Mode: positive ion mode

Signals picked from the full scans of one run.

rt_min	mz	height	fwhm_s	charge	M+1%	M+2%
2.67	139.020	1.1e1	4	-	-	-
2.74	141.960	4.0e1	28	-	-	-
2.74	173.128	1.8e1	3	-	-	-
2.75	279.139	2.2e1	4	-	-	-
2.75	158.081	1.0e1	5	-	-	-
2.76	186.955	3.0e1	4	-	-	-
2.77	246.141	2.2e1	3	-	-	-
2.78	331.002	2.5e1	3	-	-	-
2.78	159.031	2.2e1	3	-	-	-
2.80	112.957	1.5e1	6	-	-	-
2.80	322.219	1.3e1	4	-	-	-
2.82	111.019	2.3e1	13	-	-	-
2.82	128.949	4.2e1	4	-	-	-
2.82	114.968	1.1e1	10	-	-	-
2.83	186.960	2.3e1	7	-	-	-
2.85	158.003	1.2e1	7	-	-	-
2.85	117.934	1.1e1	9	-	-	-
2.85	110.016	1.0e1	11	-	-	-
2.86	233.149	5.7e1	3	-	-	-
2.88	111.986	1.4e1	7	-	-	-
2.88	189.122	2.1e1	3	-	-	-
2.90	288.197	1.1e1	3	-	-	-
2.91	360.212	1.5e1	3	-	-	-
2.92	186.961	2.9e1	4	-	-	-
2.99	128.951	4.3e1	12	-	-	-
2.99	171.993	1.3e1	7	-	-	-
2.99	114.971	1.7e1	6	-	-	-
3.01	111.021	2.8e1	26	-	-	-
3.02	229.154	1.2e1	4	-	-	-
3.03	186.958	3.0e1	8	-	-	-
3.06	501.130	5.1e1	5	-	-	-
3.07	112.015	1.0e1	8	-	-	-
3.09	141.960	4.2e1	5	-	-	-
3.10	229.153	4.9e1	6	-	-	-
3.10	128.953	4.4e1	9	-	-	-
3.10	111.018	2.4e1	7	-	-	-
3.12	112.955	1.0e1	6	-	-	-
3.15	115.968	1.1e1	4	-	-	-
3.15	114.969	1.0e1	4	-	-	-
3.15	145.933	1.0e1	11	-	-	-
3.19	192.063	1.7e1	5	-	-	-
3.19	130.065	1.5e1	4	-	-	-
3.19	112.952	1.1e1	6	-	-	-
3.20	110.019	1.0e1	17	-	-	-
3.21	146.059	2.0e1	3	-	-	-
3.23	411.096	2.9e1	3	-	-	-
3.23	158.083	1.1e1	2	-	-	-
3.25	141.958	3.4e1	5	-	-	-
3.28	112.017	1.2e1	6	-	-	-
3.30	359.230	5.5e1	3	-	-	-
3.30	494.159	1.5e1	3	-	-	-
3.31	111.983	1.8e1	10	-	-	-
3.31	141.961	3.7e1	12	-	-	-
3.31	277.120	1.8e1	3	-	-	-
3.35	573.250	2.6e1	3	-	-	-
3.35	758.228	1.6e1	3	-	-	-
3.36	232.169	2.9e1	3	-	-	-
3.36	730.167	2.6e1	2	-	-	-
3.37	361.106	2.6e1	5	-	-	-
3.37	263.139	1.3e1	3	-	-	-
3.37	145.087	3.5e1	3	-	-	-
3.40	551.912	3.2e1	3	3	100	-
3.41	141.961	3.2e1	4	-	-	-
3.41	552.587	1.4e1	3	-	-	-
3.42	112.015	1.4e1	7	-	-	-
3.45	114.973	1.3e1	17	-	-	-
3.48	145.932	1.4e1	6	-	-	-
3.48	169.980	1.2e1	10	-	-	-
3.49	139.021	1.1e1	11	-	-	-
3.50	374.219	2.2e1	3	-	-	-
3.50	100.506	1.0e1	5	-	-	-
3.53	141.958	3.2e1	4	-	-	-
3.53	128.952	4.7e1	21	-	-	-
3.53	111.980	1.6e1	4	-	-	-
3.53	158.000	1.1e1	4	-	-	-
3.55	112.961	1.0e1	7	-	-	-
3.56	743.207	1.6e1	2	-	-	-
3.57	171.994	1.0e1	3	-	-	-
3.59	436.173	4.2e1	4	-	-	-
3.60	186.956	2.5e1	4	-	-	-
3.60	584.953	1.5e1	2	-	-	-
3.60	349.182	1.3e1	3	-	-	-
3.61	680.073	2.4e1	2	1	46	-
3.61	608.607	1.7e1	3	-	-	-
3.62	614.132	1.1e1	3	-	-	-
3.63	436.178	3.4e1	3	-	-	-
3.64	111.019	3.1e1	32	-	-	-
3.64	139.026	1.1e1	4	-	-	-
3.64	130.157	1.2e1	3	-	-	-
3.65	177.056	4.6e1	4	-	-	-
3.65	391.107	1.4e1	3	-	-	-
3.65	117.935	1.0e1	4	-	-	-
3.66	727.196	1.5e1	4	-	-	-
3.67	130.967	5.3e1	128	-	-	-
3.68	467.115	4.5e1	4	1	34	-
3.69	452.166	2.0e1	2	-	-	-
3.70	112.016	1.2e1	17	-	-	-
3.70	186.956	2.3e1	6	-	-	-
3.70	115.963	1.2e1	5	-	-	-
3.73	437.200	2.6e1	4	-	-	-
3.73	743.228	1.5e1	4	-	-	-
3.74	114.969	1.5e1	4	-	-	-
3.74	727.206	1.1e1	4	-	-	-
3.76	117.935	1.2e1	2	-	-	-
3.78	743.200	1.9e1	3	-	-	-
3.78	451.117	1.5e1	4	-	-	-
3.79	186.958	3.3e1	9	-	-	-
3.80	117.945	1.1e1	5	-	-	-
3.81	604.135	3.0e1	4	-	-	-
3.81	338.548	2.5e1	4	-	-	-
3.81	597.156	2.5e1	4	-	-	-
3.81	145.932	1.0e1	6	-	-	-
3.81	680.066	3.2e1	5	-	-	-
3.81	675.062	1.5e1	5	-	-	-
3.81	608.614	1.2e1	6	-	-	-
3.84	406.164	4.1e1	8	-	-	-
3.85	408.175	3.1e1	3	-	-	-
3.86	604.119	4.1e1	4	-	-	-
3.86	608.107	3.7e1	3	-	-	-
3.86	338.542	2.7e1	5	-	-	-
3.86	597.141	2.4e1	5	-	-	-
3.86	318.028	1.4e1	4	-	-	-
3.86	302.210	1.2e1	4	-	-	-
3.86	440.110	1.0e1	3	-	-	-
3.87	409.178	5.1e1	2	-	-	-
3.87	579.137	3.7e1	4	-	-	-
3.87	1199.221	2.3e1	3	-	-	-
3.88	422.153	3.3e1	3	-	-	-
3.88	592.104	2.9e1	3	-	-	-
3.89	619.093	3.0e1	6	-	-	-
3.90	724.096	1.6e1	3	-	-	-
3.91	115.968	1.4e1	4	-	-	-
3.92	710.077	1.5e1	4	-	-	-
3.92	970.144	1.6e1	2	-	-	-
3.93	630.134	1.8e1	3	-	-	-
3.94	627.147	4.9e1	5	-	-	-
3.94	447.096	3.5e1	4	-	-	-
3.94	141.958	2.8e1	10	-	-	-
3.94	662.063	2.3e1	3	-	-	-
3.94	649.121	2.2e1	4	-	-	-
3.95	515.134	4.4e1	4	-	-	-
3.95	1000.104	1.1e1	4	-	-	-
3.96	157.999	1.2e1	4	-	-	-
3.97	114.972	1.4e1	5	-	-	-
3.97	128.952	4.1e1	26	-	-	-
3.98	111.983	1.5e1	14	-	-	-
3.99	432.004	2.6e1	6	-	-	-
4.00	186.956	2.9e1	9	-	-	-
4.00	434.000	1.3e1	4	-	-	-
4.01	435.977	3.7e1	5	1	27	-
4.02	353.045	3.3e1	4	-	-	-
4.02	632.287	1.1e1	3	-	-	-
4.03	411.188	1.5e1	4	-	-	-
4.03	479.956	1.1e1	6	-	-	-
4.04	437.230	3.6e1	3	-	-	-
4.04	660.804	1.5e1	4	-	-	-
4.04	169.976	1.4e1	4	-	-	-
4.05	186.961	2.7e1	3	-	-	-
4.06	618.066	2.8e1	3	-	-	-
4.08	957.133	3.1e1	3	-	-	-
4.08	112.014	1.2e1	7	-	-	-
4.08	1068.101	3.1e1	2	-	-	-
4.09	787.221	5.6e1	5	-	-	-
4.09	431.246	1.0e1	2	-	-	-
4.11	322.174	2.1e1	3	-	-	-
4.12	151.041	3.9e1	3	-	-	-
4.13	447.086	2.0e1	2	-	-	-
4.14	375.126	3.7e1	3	-	-	-
4.14	159.100	2.0e1	4	-	-	-
4.15	619.070	5.6e1	3	-	-	-
4.15	773.189	5.4e1	3	-	-	-
4.15	591.615	1.5e1	3	-	-	-
4.15	584.118	1.1e1	4	-	-	-
4.16	1151.288	4.9e1	3	1	69	-
4.16	1182.219	3.9e1	4	-	-	-
4.16	603.105	2.2e1	3	-	-	-
4.16	665.070	2.1e1	4	-	-	-
4.16	957.119	1.2e1	3	-	-	-
4.16	154.990	1.1e1	4	-	-	-
4.17	621.066	1.4e1	3	-	-	-
4.19	563.199	2.0e1	3	-	-	-
4.22	757.204	2.5e1	4	-	-	-
4.23	757.221	2.5e1	5	-	-	-
4.23	476.299	2.5e1	2	-	-	-
4.23	100.509	1.0e1	6	-	-	-
4.24	481.253	2.4e1	3	-	-	-
4.24	145.930	1.9e1	2	-	-	-
4.24	156.968	1.2e1	7	-	-	-
4.25	237.191	4.6e1	4	-	-	-
4.25	112.017	1.1e1	3	-	-	-
4.27	111.020	3.7e1	15	-	-	-
4.28	633.121	3.9e1	4	-	-	-
4.28	593.156	1.0e1	6	-	-	-
4.29	614.128	2.0e1	3	-	-	-
4.29	648.569	1.6e1	5	-	-	-
4.29	623.125	1.1e1	3	-	-	-
4.30	529.036	4.5e1	4	-	-	-
4.30	325.043	2.5e1	4	-	-	-
4.30	611.175	1.8e1	4	-	-	-
4.30	634.123	1.4e1	3	-	-	-
4.32	158.003	1.1e1	6	-	-	-
4.37	111.982	1.7e1	5	-	-	-
4.37	112.016	1.2e1	11	-	-	-
4.38	115.965	1.5e1	3	-	-	-
4.39	395.090	3.6e1	2	-	-	-
4.39	179.071	3.6e1	4	-	-	-
4.39	406.051	2.8e1	3	-	-	-
4.39	105.031	1.2e1	2	-	-	-
4.40	147.048	1.9e1	3	-	-	-
4.40	111.987	1.2e1	4	-	-	-
4.41	1435.296	2.7e1	3	-	-	-
4.41	520.328	2.4e1	4	-	-	-
4.41	664.089	2.3e1	5	-	-	-
4.41	345.152	2.1e1	2	-	-	-
4.41	320.079	2.0e1	3	-	-	-
4.41	680.097	4.3e1	3	-	-	-
4.41	841.133	4.1e1	4	-	-	-
4.41	1273.331	2.4e1	3	-	-	-
4.42	809.187	5.1e1	4	-	-	-
4.42	1465.282	3.2e1	3	-	-	-
4.42	840.123	2.7e1	4	-	-	-
4.42	786.196	2.0e1	4	-	-	-
4.42	803.211	1.5e1	4	-	-	-
4.43	819.202	4.6e1	4	-	-	-
4.43	680.090	4.4e1	4	-	-	-
4.46	141.959	3.1e1	30	-	-	-
4.46	182.981	1.2e1	4	-	-	-
4.47	186.955	3.2e1	15	-	-	-
4.48	565.154	1.8e1	3	-	-	-
4.49	112.965	1.3e1	4	-	-	-
4.49	114.974	1.1e1	4	-	-	-
4.50	130.967	5.7e1	16	-	-	-
4.50	736.738	1.3e1	3	-	-	-
4.51	771.211	3.4e1	4	-	-	-
4.51	737.085	2.1e1	6	-	-	-
4.51	139.025	1.0e1	9	-	-	-
4.52	169.973	1.2e1	5	-	-	-
4.52	154.990	1.0e1	5	-	-	-
4.52	143.964	1.0e1	6	-	-	-
4.53	715.135	5.6e1	3	-	-	-
4.53	653.125	5.0e1	3	-	-	-
4.53	579.167	3.3e1	5	-	-	-
4.53	169.980	1.2e1	6	-	-	-
4.53	140.000	1.1e1	4	-	-	-
4.55	111.986	1.8e1	8	-	-	-
4.57	139.021	9.6e0	4	-	-	-
4.58	609.182	2.8e1	3	-	-	-
4.60	787.208	5.0e1	3	-	-	-
4.61	596.172	1.6e1	5	-	-	-
4.62	110.016	1.2e1	15	-	-	-
4.62	461.762	1.2e1	3	-	-	-
4.62	159.964	1.2e1	4	-	-	-
4.64	767.142	1.2e1	3	-	-	-
4.65	593.151	3.5e1	3	-	-	-
4.65	505.204	2.7e1	3	-	-	-
4.65	359.152	2.4e1	3	-	-	-
4.65	611.169	1.2e1	4	-	-	-
4.66	137.059	2.3e1	3	-	-	-
4.66	566.260	1.5e1	3	-	-	-
4.67	596.146	1.5e1	6	-	-	-
4.68	303.041	5.6e1	4	-	-	-
4.68	165.054	3.4e1	4	-	-	-
4.68	545.201	2.4e1	5	-	-	-
4.69	360.153	1.8e1	2	-	-	-
4.69	115.963	1.4e1	4	-	-	-
4.71	139.028	1.2e1	3	-	-	-
4.71	169.983	1.0e1	4	-	-	-
4.72	584.246	1.1e1	4	-	-	-
4.74	156.971	1.1e1	5	-	-	-
4.74	831.236	2.6e1	2	-	-	-
4.74	448.094	1.7e1	2	-	-	-
4.75	625.183	2.2e1	5	-	-	-
4.76	115.967	1.6e1	5	-	-	-
4.77	321.060	5.1e1	4	-	-	-
4.77	111.985	1.9e1	9	-	-	-
4.78	801.234	5.1e1	3	-	-	-
4.79	577.160	2.5e1	4	-	-	-
4.80	141.960	3.7e1	15	-	-	-
4.83	595.164	3.4e1	14	-	-	-
4.83	758.679	1.4e1	3	-	-	-
4.84	186.957	3.1e1	19	-	-	-
4.84	758.359	2.2e1	4	-	-	-
4.84	111.982	1.9e1	7	-	-	-
4.85	855.147	5.1e1	3	-	-	-
4.85	800.183	1.9e1	5	-	-	-
4.85	428.060	2.8e1	2	-	-	-
4.85	828.174	1.4e1	2	-	-	-
4.85	148.052	1.1e1	4	-	-	-
4.86	797.152	2.3e1	3	2	114	-
4.86	856.138	2.3e1	3	-	-	-
4.86	1624.343	1.9e1	3	-	-	-
4.86	800.635	1.4e1	4	-	-	-
4.87	1565.317	3.5e1	4	-	-	-
4.87	782.660	2.3e1	2	-	-	-
4.87	817.217	1.3e1	3	-	-	-
4.87	1543.432	1.0e1	3	-	-	-
4.88	770.206	4.6e1	5	-	-	-
4.88	1564.342	4.5e1	3	-	-	-
4.88	413.063	3.1e1	4	-	-	-
4.88	1541.425	3.1e1	3	-	-	-
4.88	1596.318	2.8e1	4	1	68	-
4.88	809.155	2.6e1	4	-	-	-
4.88	799.193	2.1e1	3	-	-	-
4.88	824.619	1.8e1	4	-	-	-
4.88	786.182	1.6e1	3	-	-	-
4.88	769.198	1.5e1	4	-	-	-
4.88	790.674	1.3e1	2	-	-	-
4.89	775.033	2.8e1	3	-	-	-
4.90	414.062	2.4e1	4	-	-	-
4.91	625.177	2.8e1	3	-	-	-
4.91	182.983	1.2e1	2	-	-	-
4.93	463.116	3.0e1	4	-	-	-
4.93	110.018	1.6e1	5	-	-	-
4.95	596.152	1.0e1	5	-	-	-
4.96	117.937	1.1e1	4	-	-	-
4.96	273.161	1.9e1	2	-	-	-
4.96	100.507	1.0e1	15	-	-	-
4.99	159.964	1.0e1	5	-	-	-
5.00	495.128	1.2e1	5	-	-	-
5.04	569.321	3.5e1	4	-	-	-
5.04	642.185	3.4e1	4	-	-	-
5.05	209.156	2.3e1	3	-	-	-
5.06	493.139	1.9e1	4	-	-	-
5.09	115.968	1.4e1	11	-	-	-
5.10	531.105	1.9e1	3	-	-	-
5.11	139.021	1.1e1	9	-	-	-
5.13	141.959	3.9e1	38	-	-	-
5.13	569.183	1.0e1	4	-	-	-
5.14	595.158	3.9e1	9	-	-	-
5.14	358.271	1.2e1	3	-	-	-
5.14	839.051	1.0e1	3	-	-	-
5.15	787.199	2.7e1	5	-	-	-
5.15	838.738	1.3e1	3	-	-	-
5.16	145.933	1.2e1	4	-	-	-
5.17	128.953	4.5e1	5	-	-	-
5.18	639.189	5.4e1	3	-	-	-
5.20	128.951	5.4e1	13	-	-	-
5.20	503.191	3.0e1	4	-	-	-
5.21	115.965	1.9e1	7	-	-	-
5.23	209.157	3.7e1	4	-	-	-
5.23	157.999	1.1e1	9	-	-	-
5.24	105.032	2.1e1	3	-	-	-
5.24	761.255	1.3e1	3	-	-	-
5.25	154.996	1.2e1	5	-	-	-
5.26	875.200	1.4e1	4	-	-	-
5.27	139.990	1.6e1	3	-	-	-
5.27	858.187	1.4e1	3	-	-	-
5.29	354.082	3.1e1	8	-	-	-
5.30	1532.300	3.3e1	3	-	-	-
5.30	633.075	3.0e1	3	-	-	-
5.30	757.195	2.4e1	4	-	-	-
5.30	593.045	2.1e1	4	-	-	-
5.31	1041.186	3.2e1	3	-	-	-
5.31	515.115	3.2e1	4	-	-	-
5.31	1037.169	1.2e1	2	-	-	-
5.31	586.078	1.0e1	4	-	-	-
5.32	214.182	3.4e1	4	-	-	-
5.33	1009.202	1.7e1	3	-	-	-
5.33	469.040	1.5e1	4	-	-	-
5.34	845.207	3.5e1	5	-	-	-
5.34	171.995	1.5e1	5	-	-	-
5.34	110.021	1.1e1	4	-	-	-
5.35	191.143	5.2e1	3	-	-	-
5.36	133.102	4.2e1	3	-	-	-
5.36	114.971	9.6e0	7	-	-	-
5.37	117.938	1.3e1	6	-	-	-
5.38	154.996	1.5e1	5	-	-	-
5.38	112.957	1.3e1	7	-	-	-
5.39	159.962	1.0e1	7	-	-	-
5.40	169.979	1.8e1	18	-	-	-
5.40	145.932	1.3e1	3	-	-	-
5.40	815.212	1.0e1	5	-	-	-
5.43	114.970	1.2e1	3	-	-	-
5.43	156.969	1.0e1	10	-	-	-
5.44	186.958	3.9e1	35	-	-	-
5.46	154.991	1.6e1	13	-	-	-
5.46	115.962	1.6e1	12	-	-	-
5.47	100.508	1.5e1	11	-	-	-
5.47	169.980	1.2e1	3	-	-	-
5.48	660.199	1.4e1	3	-	-	-
5.49	112.959	1.0e1	5	-	-	-
5.51	145.935	1.4e1	5	-	-	-
5.51	829.203	1.2e1	2	-	-	-
5.52	331.079	4.9e1	2	-	-	-
5.53	771.208	2.7e1	5	-	-	-
5.53	755.253	2.5e1	2	-	-	-
5.53	332.083	1.9e1	3	-	-	-
5.53	514.147	1.3e1	4	-	-	-
5.54	516.156	4.5e1	4	-	-	-
5.55	285.168	1.2e1	5	-	-	-
5.56	715.183	2.6e1	4	-	-	-
5.57	557.156	2.5e1	4	-	-	-
5.57	114.971	1.0e1	8	-	-	-
5.58	112.016	2.3e1	18	-	-	-
5.58	802.230	1.7e1	4	-	-	-
5.59	111.987	2.3e1	6	-	-	-
5.59	271.189	1.5e1	2	-	-	-
5.61	145.931	1.1e1	4	-	-	-
5.65	112.957	1.3e1	13	-	-	-
5.66	110.017	1.9e1	25	-	-	-
